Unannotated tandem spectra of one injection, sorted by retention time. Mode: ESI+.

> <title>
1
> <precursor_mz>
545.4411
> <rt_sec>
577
|ProductMz|height|
|---|---|
|429.062|28|
|429.937|7|
|459.035|26|
|460.109|7|
|470.017|34|
|471.024|100|
|472.039|44|
|473.116|6|
|486.991|42|
|488.019|12|
|502.068|70|
|503.060|36|
|504.139|9|
|529.039|10|

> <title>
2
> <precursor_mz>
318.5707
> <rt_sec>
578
|ProductMz|height|
|---|---|
|172.147|2|
|212.210|2|
|225.141|2|
|230.992|2|
|247.115|2|
|252.253|2|
|264.227|5|
|265.283|10|
|270.254|4|
|282.226|64|
|283.268|13|
|289.053|3|
|300.259|100|
|301.344|11|

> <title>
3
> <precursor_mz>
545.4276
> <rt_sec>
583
|ProductMz|height|
|---|---|
|429.074|34|
|430.068|9|
|459.085|20|
|460.121|7|
|470.104|32|
|471.061|100|
|472.069|33|
|487.035|42|
|488.047|11|
|501.087|8|
|502.068|75|
|503.073|32|
|527.325|9|
|529.060|11|

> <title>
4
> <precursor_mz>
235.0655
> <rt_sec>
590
|ProductMz|height|
|---|---|
|131.113|18|
|149.180|12|
|159.093|24|
|162.994|25|
|164.940|13|
|173.074|38|
|175.074|11|
|189.033|100|
|191.049|59|
|191.999|19|
|192.985|31|
|205.064|19|
|216.991|64|
|219.996|14|

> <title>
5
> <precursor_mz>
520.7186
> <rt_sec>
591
|ProductMz|height|
|---|---|
|184.058|28|
|463.052|6|
|479.044|9|
|480.019|2|
|492.004|3|
|493.961|2|
|502.310|100|
|503.262|26|
|504.186|5|
|504.348|2|
|505.111|6|
|506.048|3|
|507.002|84|
|508.003|22|

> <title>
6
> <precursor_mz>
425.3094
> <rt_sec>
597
|ProductMz|height|
|---|---|
|169.083|20|
|171.132|31|
|211.204|13|
|227.104|19|
|229.117|100|
|230.148|17|
|265.103|14|
|267.136|54|
|268.118|21|
|337.177|13|
|405.357|16|
|406.286|17|
|407.274|90|
|408.252|19|

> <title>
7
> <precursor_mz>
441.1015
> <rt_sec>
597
|ProductMz|height|
|---|---|
|186.056|26|
|189.020|15|
|213.100|20|
|225.271|11|
|265.120|24|
|283.177|12|
|325.169|10|
|388.227|10|
|405.205|13|
|406.226|27|
|407.266|17|
|421.186|28|
|423.265|100|
|424.248|48|

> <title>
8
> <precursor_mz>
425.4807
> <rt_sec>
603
|ProductMz|height|
|---|---|
|155.084|7|
|211.081|14|
|225.037|10|
|249.140|6|
|263.126|6|
|265.124|5|
|267.111|15|
|301.192|4|
|319.143|22|
|371.239|5|
|389.230|100|
|390.241|24|
|407.223|17|
|408.266|5|

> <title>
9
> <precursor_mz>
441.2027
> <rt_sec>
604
|ProductMz|height|
|---|---|
|207.061|12|
|305.117|14|
|309.124|12|
|325.150|11|
|353.137|12|
|383.190|16|
|393.226|12|
|395.276|11|
|405.230|24|
|406.223|16|
|421.235|27|
|422.234|22|
|423.243|100|
|424.256|16|

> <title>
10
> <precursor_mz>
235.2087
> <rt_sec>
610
|ProductMz|height|
|---|---|
|149.031|11|
|159.105|51|
|160.177|6|
|163.068|26|
|173.095|23|
|175.092|16|
|176.074|19|
|189.038|100|
|191.114|66|
|192.003|8|
|193.051|18|
|203.068|13|
|204.974|16|
|217.031|58|

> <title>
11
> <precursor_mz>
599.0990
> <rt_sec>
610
|ProductMz|height|
|---|---|
|436.237|7|
|458.177|7|
|460.066|68|
|461.074|15|
|474.097|26|
|500.097|100|
|552.223|6|
|555.198|15|
|563.225|6|
|579.277|17|
|580.268|13|
|581.199|16|
|582.109|20|
|587.741|7|

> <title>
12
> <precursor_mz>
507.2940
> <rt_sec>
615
|ProductMz|height|
|---|---|
|255.023|2|
|256.038|6|
|273.036|6|
|417.097|1|
|456.073|4|
|463.154|100|
|464.120|26|
|465.161|7|
|471.041|3|
|489.094|66|
|490.065|14|
|491.080|4|

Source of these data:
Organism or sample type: Fungi
Acquired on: amaZon X
Preparation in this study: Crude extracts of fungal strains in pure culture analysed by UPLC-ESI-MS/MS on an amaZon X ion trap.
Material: crude extract of pure fungal culture
Setting: root endosphere isolate
Method: UPLC-ESI-MS/MS, amaZon X
Project: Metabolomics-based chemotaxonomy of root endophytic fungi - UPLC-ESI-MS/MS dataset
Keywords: Endophytes, Fungi
